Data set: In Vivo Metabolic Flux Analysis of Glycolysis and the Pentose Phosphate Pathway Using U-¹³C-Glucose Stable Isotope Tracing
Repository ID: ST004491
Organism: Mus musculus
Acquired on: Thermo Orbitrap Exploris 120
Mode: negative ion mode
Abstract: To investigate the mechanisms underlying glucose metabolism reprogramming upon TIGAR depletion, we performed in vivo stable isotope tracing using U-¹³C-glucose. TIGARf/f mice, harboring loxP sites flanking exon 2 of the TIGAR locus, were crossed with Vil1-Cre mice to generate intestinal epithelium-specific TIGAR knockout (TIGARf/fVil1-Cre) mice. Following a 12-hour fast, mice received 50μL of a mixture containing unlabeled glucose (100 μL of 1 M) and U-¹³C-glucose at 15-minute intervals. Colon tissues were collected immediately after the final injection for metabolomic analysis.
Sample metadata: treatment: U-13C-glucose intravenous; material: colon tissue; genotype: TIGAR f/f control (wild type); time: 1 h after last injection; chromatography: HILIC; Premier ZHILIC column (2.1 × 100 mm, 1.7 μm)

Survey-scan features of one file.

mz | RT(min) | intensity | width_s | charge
319.2278 | 0.42 | 6.7e6 | 3 | 1
271.2279 | 0.42 | 5.6e6 | 5 | 1
225.1860 | 0.42 | 3.9e6 | 2 | 1
297.2435 | 0.42 | 2.8e6 | 4 | 1
171.1390 | 0.43 | 3.9e6 | 1 | 1
223.1704 | 0.43 | 2.1e6 | 2 | -
213.1860 | 0.43 | 1.7e6 | 2 | -
269.2122 | 0.43 | 2.0e6 | 3 | -
295.2279 | 0.43 | 2.7e6 | 4 | 1
121.0295 | 0.43 | 1.8e6 | 1 | -
199.1703 | 0.44 | 4.6e6 | 2 | 1
269.1312 | 0.45 | 2.0e6 | 2 | 1
885.5497 | 0.45 | 5.0e6 | 6 | 1
279.1966 | 0.45 | 3.6e6 | 4 | 1
506.2888 | 0.45 | 2.9e6 | 5 | 1
834.5289 | 0.45 | 2.6e6 | 5 | -
134.8947 | 0.45 | 2.1e6 | 4 | -
810.5290 | 0.45 | 1.9e6 | 5 | 1
552.2732 | 0.46 | 2.4e6 | 5 | 1
528.2732 | 0.46 | 6.7e6 | 5 | 1
455.3167 | 0.46 | 3.1e6 | 3 | 1
241.0731 | 0.46 | 2.1e6 | 2 | -
171.1390 | 0.47 | 2.6e6 | 1 | -
241.1809 | 0.47 | 1.8e6 | 2 | 1
118.9926 | 0.47 | 1.6e6 | 1 | -
582.3777 | 0.48 | 3.4e7 | 5 | 1
215.0020 | 0.48 | 2.5e6 | 1 | -
236.1054 | 0.48 | 1.9e6 | 2 | 1
293.1758 | 0.48 | 4.4e6 | 2 | 1
565.3621 | 0.48 | 1.7e6 | 5 | 1
508.3408 | 0.49 | 2.8e6 | 5 | 1
239.1653 | 0.49 | 1.7e6 | 2 | 1
835.5330 | 0.49 | 1.7e6 | 7 | -
555.2728 | 0.49 | 6.5e6 | 6 | 1
509.2885 | 0.49 | 2.6e6 | 5 | 1
788.5449 | 0.49 | 1.9e6 | 6 | -
857.5183 | 0.49 | 1.7e6 | 5 | -
602.3463 | 0.49 | 1.6e6 | 5 | 1
507.2729 | 0.50 | 2.3e6 | 5 | 1
531.2728 | 0.50 | 1.8e6 | 5 | 1
533.2885 | 0.50 | 1.7e6 | 5 | 1
580.3620 | 0.50 | 1.6e7 | 5 | 1
568.3620 | 0.50 | 2.2e6 | 5 | 1
333.2072 | 0.51 | 2.3e6 | 4 | 1
579.3497 | 0.51 | 1.6e6 | 5 | -
157.1234 | 0.51 | 4.6e6 | 1 | 1
187.0070 | 0.52 | 4.4e7 | 1 | 1
578.3463 | 0.52 | 4.6e6 | 5 | -
213.1496 | 0.52 | 1.8e6 | 2 | -
554.3462 | 0.53 | 1.0e8 | 4 | 1
483.2728 | 0.53 | 1.3e7 | 4 | 1
537.3311 | 0.53 | 4.5e6 | 4 | 1
506.3251 | 0.53 | 3.0e6 | 4 | 1
480.3095 | 0.53 | 4.7e7 | 3 | 1
462.2990 | 0.53 | 1.6e7 | 4 | 1
552.3307 | 0.53 | 5.6e6 | 4 | 1
540.3307 | 0.53 | 3.7e6 | 4 | 1
504.3097 | 0.53 | 2.5e6 | 3 | 1
524.2787 | 0.53 | 1.7e6 | 4 | 1
478.2939 | 0.54 | 4.1e7 | 2 | 1
436.2833 | 0.54 | 2.8e7 | 3 | 1
471.3115 | 0.54 | 7.5e6 | 2 | 1
209.1547 | 0.54 | 5.3e6 | 1 | 1
500.2783 | 0.54 | 5.0e6 | 2 | 1
464.3146 | 0.54 | 4.6e6 | 4 | 1
526.3150 | 0.54 | 3.9e6 | 2 | 1
476.2782 | 0.54 | 3.6e6 | 2 | 1
389.2697 | 0.54 | 3.4e6 | 2 | 1
253.1445 | 0.54 | 3.0e6 | 1 | 1
466.2939 | 0.54 | 2.2e6 | 2 | 1
460.2833 | 0.54 | 2.0e6 | 3 | 1
452.2782 | 0.54 | 2.7e7 | 2 | 1
315.1966 | 0.54 | 2.1e6 | 1 | 1
221.0819 | 0.54 | 2.0e6 | 1 | -
438.2990 | 0.54 | 1.8e6 | 3 | 1
353.2333 | 0.54 | 1.7e6 | 2 | 1
193.0904 | 0.54 | 1.6e6 | 2 | -
565.3017 | 0.54 | 1.6e6 | 1 | -
172.9914 | 0.55 | 3.3e7 | 1 | 1
450.2626 | 0.55 | 4.3e6 | 2 | 1
351.2176 | 0.55 | 3.6e6 | 4 | 1
886.6177 | 0.55 | 2.0e6 | 2 | 1
93.0345 | 0.55 | 1.7e6 | 1 | -
391.2853 | 0.55 | 7.5e7 | 2 | 1
524.2993 | 0.55 | 7.6e6 | 7 | -
783.5781 | 0.55 | 1.9e6 | 2 | 1
188.0386 | 0.57 | 2.7e6 | 1 | -
525.3029 | 0.57 | 1.8e6 | 35 | -
188.0387 | 0.57 | 4.2e6 | 2 | 1
242.1762 | 0.58 | 3.5e6 | 3 | 1
111.0200 | 0.79 | 2.3e6 | 1 | -
111.0201 | 0.80 | 1.7e7 | 1 | 1
111.0200 | 0.81 | 1.7e7 | 2 | 1
212.0023 | 0.99 | 2.5e6 | 1 | 1
134.0472 | 1.08 | 3.5e6 | 1 | -
183.0663 | 1.08 | 2.5e6 | 2 | 1
134.0472 | 1.12 | 1.3e7 | 2 | 1
266.0895 | 1.12 | 7.1e6 | 4 | 1
302.0662 | 1.12 | 4.4e6 | 4 | 1
326.1107 | 1.13 | 1.8e6 | 4 | 1
674.3770 | 1.13 | 1.6e6 | 4 | -
134.0473 | 1.14 | 9.9e6 | 1 | -
407.2803 | 1.17 | 8.0e6 | 12 | 1
201.0255 | 1.20 | 1.8e6 | 4 | -
201.0255 | 1.22 | 1.8e6 | 2 | -
201.0255 | 1.26 | 2.0e6 | 7 | -
243.0622 | 1.29 | 2.4e7 | 3 | 1
279.0390 | 1.29 | 7.3e6 | 4 | 1
200.0565 | 1.29 | 3.4e6 | 3 | 1
306.0580 | 1.30 | 2.4e6 | 4 | 1
116.9286 | 1.30 | 1.7e6 | 5 | -
135.0313 | 1.31 | 5.9e6 | 1 | -
126.9051 | 1.31 | 1.8e6 | 2 | -
116.9286 | 1.32 | 1.7e6 | 2 | -
194.0129 | 1.33 | 2.4e6 | 6 | 1
135.0313 | 1.33 | 2.6e7 | 2 | 1
293.0518 | 1.33 | 2.7e6 | 3 | 1
217.0217 | 1.34 | 2.3e6 | 4 | 1
201.0255 | 1.43 | 3.0e6 | 5 | -
209.9490 | 1.54 | 2.7e7 | 2 | 1
243.8993 | 1.54 | 2.3e7 | 2 | 1
198.9043 | 1.54 | 9.0e6 | 2 | -
244.8971 | 1.54 | 8.1e6 | 2 | 1
210.9498 | 1.54 | 3.4e6 | 2 | 1
225.9266 | 1.54 | 2.6e6 | 2 | -
146.9660 | 1.56 | 1.7e6 | 6 | -
254.0154 | 1.56 | 1.6e6 | 9 | 1
217.0031 | 1.65 | 1.7e6 | 5 | 1
201.0255 | 1.68 | 3.5e6 | 15 | -
217.0030 | 1.69 | 1.7e6 | 9 | -
163.0183 | 1.73 | 6.5e6 | 3 | 1
136.0074 | 1.73 | 5.5e6 | 2 | 1
250.9514 | 1.77 | 1.6e6 | 4 | 1
151.0261 | 1.77 | 3.9e7 | 3 | 1
108.0204 | 1.77 | 2.1e6 | 3 | 1
535.1543 | 1.83 | 2.8e6 | 2 | 1
557.1361 | 1.83 | 1.7e6 | 3 | 1
267.0735 | 1.84 | 4.2e7 | 3 | 1
573.1102 | 1.84 | 1.6e6 | 3 | 1
217.0031 | 1.91 | 1.6e6 | 15 | -
164.0717 | 1.98 | 3.8e6 | 4 | 1
201.0255 | 2.08 | 4.1e6 | 13 | -
130.0874 | 2.08 | 2.1e6 | 1 | -
364.2817 | 2.11 | 2.1e6 | 2 | 1
130.0874 | 2.11 | 2.5e7 | 2 | 1
243.0623 | 2.13 | 2.4e6 | 3 | 1
217.0031 | 2.14 | 1.6e6 | 8 | -
201.0255 | 2.24 | 4.8e6 | 10 | -
166.0180 | 2.27 | 7.9e6 | 2 | 1
130.0874 | 2.27 | 2.5e6 | 1 | -
130.0874 | 2.29 | 4.2e6 | 1 | 1
203.0826 | 2.29 | 2.1e6 | 3 | 1
130.0874 | 2.31 | 4.1e6 | 1 | -
201.0255 | 2.32 | 4.8e6 | 5 | -
129.0194 | 2.42 | 1.8e6 | 1 | -
129.0194 | 2.44 | 4.3e6 | 1 | 1
129.0194 | 2.46 | 6.6e6 | 3 | 1
191.0198 | 2.46 | 2.5e6 | 4 | 1
282.0844 | 2.48 | 1.9e6 | 3 | 1
152.0023 | 2.49 | 3.3e7 | 3 | 1
128.0354 | 2.51 | 1.6e6 | 4 | 1
201.0255 | 2.58 | 6.8e6 | 17 | 1
89.0244 | 2.61 | 2.0e7 | 1 | -
218.1034 | 2.61 | 3.4e6 | 2 | 1
92.0344 | 2.61 | 1.3e7 | 2 | -
89.0244 | 2.62 | 8.0e7 | 1 | -
188.0453 | 2.62 | 2.8e6 | 1 | -
92.0345 | 2.63 | 2.8e7 | 1 | -
89.0244 | 2.63 | 1.1e8 | 1 | 1
187.0419 | 2.63 | 1.9e7 | 2 | 1
90.0277 | 2.63 | 1.2e7 | 1 | 1
190.0520 | 2.63 | 7.9e6 | 2 | 1
189.0556 | 2.63 | 2.1e6 | 2 | 1
186.0456 | 2.64 | 5.2e6 | 2 | 1
221.0123 | 2.64 | 2.6e6 | 2 | 1
92.0345 | 2.64 | 2.7e7 | 2 | -
89.0244 | 2.65 | 9.8e7 | 2 | 1
254.9816 | 2.66 | 4.2e6 | 3 | 1
139.9846 | 2.85 | 1.6e6 | 2 | 1
116.0717 | 2.85 | 3.6e6 | 3 | 1
116.0717 | 2.90 | 2.0e6 | 4 | -
206.0459 | 2.94 | 2.7e6 | 2 | 1
89.0244 | 2.97 | 2.4e6 | 3 | -
189.0405 | 2.97 | 4.2e6 | 3 | 1
89.0244 | 3.00 | 2.3e6 | 1 | 1
114.0561 | 3.02 | 2.8e6 | 2 | -
89.0244 | 3.03 | 2.1e6 | 2 | -
180.0666 | 3.09 | 2.7e6 | 3 | 1
89.0244 | 3.15 | 1.8e6 | 2 | -
89.0244 | 3.20 | 1.6e6 | 2 | -
134.8947 | 3.21 | 6.7e6 | 1 | -
163.8403 | 3.22 | 1.2e7 | 1 | -
165.8373 | 3.22 | 1.2e7 | 1 | -
209.9490 | 3.22 | 8.4e6 | 1 | 1
162.8424 | 3.22 | 5.5e6 | 1 | -
136.8917 | 3.22 | 4.6e6 | 1 | -
128.0353 | 3.22 | 3.4e6 | 1 | 1
134.8947 | 3.23 | 1.7e7 | 6 | -
182.9301 | 3.23 | 8.2e6 | 1 | 1
217.0830 | 3.23 | 3.4e6 | 2 | -
135.8948 | 3.23 | 1.9e6 | 2 | 1
163.8403 | 3.24 | 2.2e7 | 3 | -
165.8373 | 3.24 | 2.2e7 | 3 | -
162.8425 | 3.24 | 2.0e7 | 3 | 1
155.9111 | 3.24 | 4.2e6 | 2 | 1
167.8344 | 3.24 | 6.4e6 | 4 | -
92.9280 | 3.24 | 4.3e6 | 5 | -
194.9058 | 3.24 | 3.3e6 | 2 | -
166.8366 | 3.24 | 2.6e6 | 4 | -
94.9251 | 3.25 | 3.0e6 | 4 | -
167.0210 | 3.25 | 1.7e6 | 3 | 1
136.8917 | 3.25 | 5.2e6 | 2 | -
128.8922 | 3.25 | 2.5e6 | 9 | 1
135.8948 | 3.26 | 2.0e6 | 7 | -
322.1144 | 3.26 | 3.3e6 | 4 | 1
337.0443 | 3.27 | 5.3e6 | 3 | 1
80.9652 | 3.30 | 1.7e6 | 5 | -
136.8917 | 3.30 | 3.6e6 | 1 | -
89.0244 | 3.32 | 2.3e6 | 7 | -
136.8917 | 3.32 | 4.1e6 | 1 | -
94.9251 | 3.32 | 2.3e6 | 3 | -
276.9316 | 3.35 | 2.9e6 | 8 | -
134.8947 | 3.35 | 1.8e7 | 4 | -
94.9251 | 3.37 | 3.2e6 | 3 | -
130.8893 | 3.37 | 2.7e6 | 1 | -
164.8392 | 3.38 | 2.3e7 | 2 | -
167.8344 | 3.38 | 7.8e6 | 4 | 1
166.8351 | 3.38 | 6.5e6 | 4 | -
92.9280 | 3.38 | 4.7e6 | 4 | -
194.9058 | 3.38 | 4.2e6 | 2 | -
168.8320 | 3.38 | 3.3e6 | 4 | -
155.9111 | 3.38 | 3.3e6 | 2 | 1
135.8948 | 3.38 | 2.1e6 | 4 | -
232.9247 | 3.38 | 1.9e6 | 3 | -
134.8947 | 3.39 | 1.8e7 | 3 | 1
182.9301 | 3.39 | 4.9e6 | 1 | 1
89.0244 | 3.39 | 2.4e6 | 6 | 1
226.9964 | 3.39 | 1.7e6 | 2 | 1
89.0244 | 3.43 | 1.7e6 | 2 | -
156.9908 | 3.45 | 7.4e6 | 1 | 1
185.0220 | 3.45 | 3.8e6 | 2 | 1
89.0244 | 3.45 | 2.3e6 | 2 | 1
141.0170 | 3.46 | 2.6e6 | 2 | -
89.0244 | 3.49 | 1.6e6 | 3 | -
156.9908 | 3.49 | 6.4e7 | 4 | 1
450.9218 | 3.49 | 2.1e7 | 4 | 1
254.9679 | 3.49 | 1.3e7 | 4 | -
646.8758 | 3.49 | 1.2e7 | 3 | 1
548.8989 | 3.49 | 1.1e7 | 3 | 1
352.9448 | 3.49 | 3.3e7 | 4 | 1
744.8529 | 3.49 | 6.7e6 | 3 | 1
842.8297 | 3.49 | 4.1e6 | 3 | 1
157.9942 | 3.49 | 2.8e6 | 3 | 1
940.8065 | 3.49 | 2.0e6 | 3 | 1
256.9660 | 3.49 | 1.9e6 | 4 | 1
141.0169 | 3.54 | 2.8e6 | 6 | 1
89.0244 | 3.57 | 1.7e6 | 8 | -
141.0170 | 3.61 | 1.9e6 | 6 | -
103.0037 | 3.69 | 1.7e6 | 3 | -
350.1092 | 3.72 | 2.3e6 | 5 | 1
103.0037 | 3.73 | 3.1e6 | 3 | -
124.0074 | 3.81 | 3.2e7 | 1 | -
286.9779 | 3.81 | 2.6e6 | 2 | 1
167.0210 | 3.82 | 3.6e7 | 2 | 1
145.0143 | 3.82 | 3.3e6 | 2 | -
266.9463 | 3.82 | 2.4e6 | 2 | 1
292.0358 | 3.82 | 2.6e6 | 2 | 1
134.8947 | 3.82 | 1.7e6 | 4 | -
88.0404 | 3.83 | 1.2e7 | 1 | -
145.0143 | 3.83 | 5.2e6 | 1 | 1
125.0107 | 3.83 | 3.1e6 | 1 | 1
124.0074 | 3.84 | 1.8e8 | 2 | 1
88.0404 | 3.85 | 2.3e7 | 1 | -
125.0107 | 3.85 | 4.4e6 | 3 | -
499.0514 | 3.85 | 3.0e6 | 3 | 1
124.0074 | 3.85 | 2.1e8 | 1 | 1
88.0404 | 3.85 | 2.9e7 | 1 | -
79.9573 | 3.85 | 6.8e6 | 2 | -
249.0220 | 3.85 | 6.2e6 | 3 | 1
125.0068 | 3.85 | 1.8e6 | 3 | -
374.0366 | 3.85 | 1.6e6 | 3 | 1
163.0248 | 3.86 | 1.7e6 | 11 | -
88.0404 | 3.86 | 2.9e7 | 2 | 1
103.0037 | 3.86 | 3.2e6 | 4 | 1
89.0244 | 3.87 | 1.8e6 | 4 | -
271.0040 | 3.88 | 2.1e7 | 1 | 1
79.9573 | 3.88 | 3.5e6 | 1 | -
277.0588 | 3.88 | 1.8e7 | 1 | 1
283.1136 | 3.88 | 7.7e6 | 1 | 1
208.9850 | 3.88 | 4.1e6 | 1 | -
235.0369 | 3.88 | 3.8e6 | 1 | -
91.0505 | 3.88 | 3.4e6 | 2 | -
215.0397 | 3.88 | 1.9e6 | 1 | -
112.0516 | 3.88 | 1.8e6 | 2 | -
130.0621 | 3.89 | 8.7e6 | 1 | 1
212.0650 | 3.89 | 7.3e6 | 1 | 1
206.0102 | 3.89 | 4.2e6 | 1 | 1
241.0917 | 3.89 | 3.7e6 | 1 | 1
170.0434 | 3.89 | 5.2e6 | 1 | 1
458.0744 | 3.89 | 3.8e6 | 1 | 1
580.0589 | 3.89 | 3.2e6 | 1 | 1
334.0496 | 3.89 | 3.2e6 | 1 | -
416.0526 | 3.89 | 3.2e6 | 1 | 1
498.0556 | 3.89 | 2.9e6 | 1 | 1
376.0712 | 3.89 | 2.5e6 | 1 | -
452.0196 | 3.89 | 2.0e6 | 2 | -
370.0164 | 3.89 | 1.8e6 | 1 | -
622.0805 | 3.90 | 3.9e6 | 1 | 1
704.0837 | 3.90 | 3.4e6 | 1 | 1
540.0776 | 3.90 | 3.4e6 | 2 | 1
662.0619 | 3.90 | 2.8e6 | 1 | -
786.0868 | 3.90 | 2.6e6 | 1 | 1
744.0651 | 3.90 | 2.2e6 | 1 | 1
616.0257 | 3.90 | 1.9e6 | 2 | -
534.0229 | 3.90 | 1.6e6 | 2 | -
142.0203 | 3.91 | 1.1e7 | 1 | -
70.3376 | 3.91 | 5.8e6 | 1 | -
1002.0490 | 3.91 | 2.7e6 | 3 | 1
305.0231 | 3.92 | 2.0e8 | 4 | 1
387.0260 | 3.92 | 1.9e8 | 4 | 1
551.0323 | 3.92 | 1.7e8 | 4 | 1
469.0291 | 3.92 | 1.5e8 | 4 | 1
633.0352 | 3.92 | 1.3e8 | 4 | 1
715.0383 | 3.92 | 1.1e8 | 4 | 1
223.0200 | 3.92 | 9.7e7 | 4 | 1
797.0414 | 3.92 | 4.4e7 | 4 | 1
879.0443 | 3.92 | 2.3e7 | 3 | 1
961.0472 | 3.92 | 1.5e7 | 4 | 1
79.4492 | 3.92 | 5.6e6 | 2 | -
88.5607 | 3.92 | 2.1e6 | 4 | -
141.0169 | 3.92 | 3.0e8 | 3 | 1
1043.0499 | 3.92 | 5.0e6 | 4 | 1
201.0710 | 3.92 | 3.3e6 | 3 | 1
202.0788 | 3.93 | 9.9e6 | 3 | 1
203.0866 | 3.93 | 6.7e6 | 3 | -
118.0510 | 3.93 | 2.8e6 | 1 | -
649.0093 | 3.93 | 1.7e6 | 7 | -
200.0540 | 3.95 | 4.5e6 | 3 | -
903.0057 | 3.95 | 2.3e6 | 7 | -
610.0692 | 3.95 | 1.6e6 | 5 | 1
141.0169 | 3.95 | 2.6e8 | 3 | -
118.0510 | 3.97 | 5.6e6 | 3 | -
985.0082 | 3.97 | 1.9e6 | 7 | -
446.0632 | 3.97 | 2.0e6 | 5 | -
656.9964 | 3.97 | 1.8e6 | 9 | -
738.9996 | 3.98 | 2.2e6 | 8 | 1
821.0027 | 3.98 | 2.0e6 | 7 | 1
142.0204 | 3.99 | 3.9e6 | 1 | -
118.0510 | 4.02 | 3.4e6 | 2 | -
135.0299 | 4.02 | 2.4e6 | 1 | -
221.0307 | 4.02 | 1.6e6 | 2 | 1
141.0169 | 4.03 | 2.9e7 | 3 | -
135.0299 | 4.05 | 3.2e6 | 2 | -
135.0299 | 4.07 | 3.7e6 | 1 | -
135.0299 | 4.09 | 4.3e6 | 1 | -
135.0299 | 4.12 | 4.8e6 | 3 | -
116.9286 | 4.13 | 2.2e6 | 5 | -
141.0170 | 4.20 | 5.2e6 | 5 | -
321.0828 | 4.21 | 4.6e6 | 2 | 1
135.0300 | 4.22 | 6.4e6 | 2 | 1
135.0299 | 4.23 | 6.7e6 | 5 | 1
115.0037 | 4.26 | 2.4e6 | 2 | -
87.0087 | 4.28 | 1.7e6 | 1 | -
74.0247 | 4.28 | 2.8e6 | 2 | -
142.9986 | 4.29 | 2.0e6 | 3 | 1
71.0138 | 4.30 | 5.5e6 | 1 | -
115.0037 | 4.30 | 3.1e7 | 2 | -
313.1130 | 4.30 | 1.8e6 | 7 | -
113.0244 | 4.31 | 1.7e6 | 2 | -
175.0248 | 4.32 | 2.2e8 | 3 | 1
245.0432 | 4.32 | 1.0e7 | 2 | 1
145.0619 | 4.32 | 9.8e6 | 8 | -
71.0139 | 4.32 | 7.9e6 | 2 | 1
87.0087 | 4.32 | 6.7e6 | 2 | 1
127.0513 | 4.32 | 2.3e6 | 3 | -
146.0652 | 4.32 | 2.0e6 | 6 | 1
116.0070 | 4.32 | 2.2e6 | 2 | 1
202.0788 | 4.32 | 2.0e6 | 3 | 1
113.0245 | 4.32 | 1.7e6 | 2 | 1
373.0388 | 4.33 | 5.0e6 | 3 | 1
359.0427 | 4.33 | 2.4e6 | 2 | 1
115.0037 | 4.33 | 4.6e7 | 3 | -
471.1831 | 4.39 | 2.4e6 | 2 | 1
325.1140 | 4.39 | 3.4e6 | 3 | 1
141.0170 | 4.39 | 2.5e6 | 4 | -
146.0652 | 4.39 | 1.7e6 | 3 | -
127.0513 | 4.39 | 1.7e6 | 5 | -
195.0510 | 4.40 | 1.7e6 | 2 | -
135.0299 | 4.41 | 6.0e6 | 5 | -
195.0510 | 4.42 | 1.9e6 | 1 | -
242.0799 | 4.42 | 8.6e7 | 3 | 1
830.3223 | 4.42 | 3.7e6 | 3 | 1
316.1167 | 4.42 | 2.9e7 | 3 | 1
573.2194 | 4.42 | 4.8e6 | 3 | 1
131.0462 | 4.43 | 4.4e6 | 3 | -
113.0357 | 4.45 | 1.9e6 | 3 | 1
258.0707 | 4.46 | 2.0e6 | 3 | 1
104.0353 | 4.47 | 5.2e6 | 2 | 1
74.0248 | 4.47 | 2.0e6 | 4 | -
231.0599 | 4.47 | 1.6e6 | 3 | 1
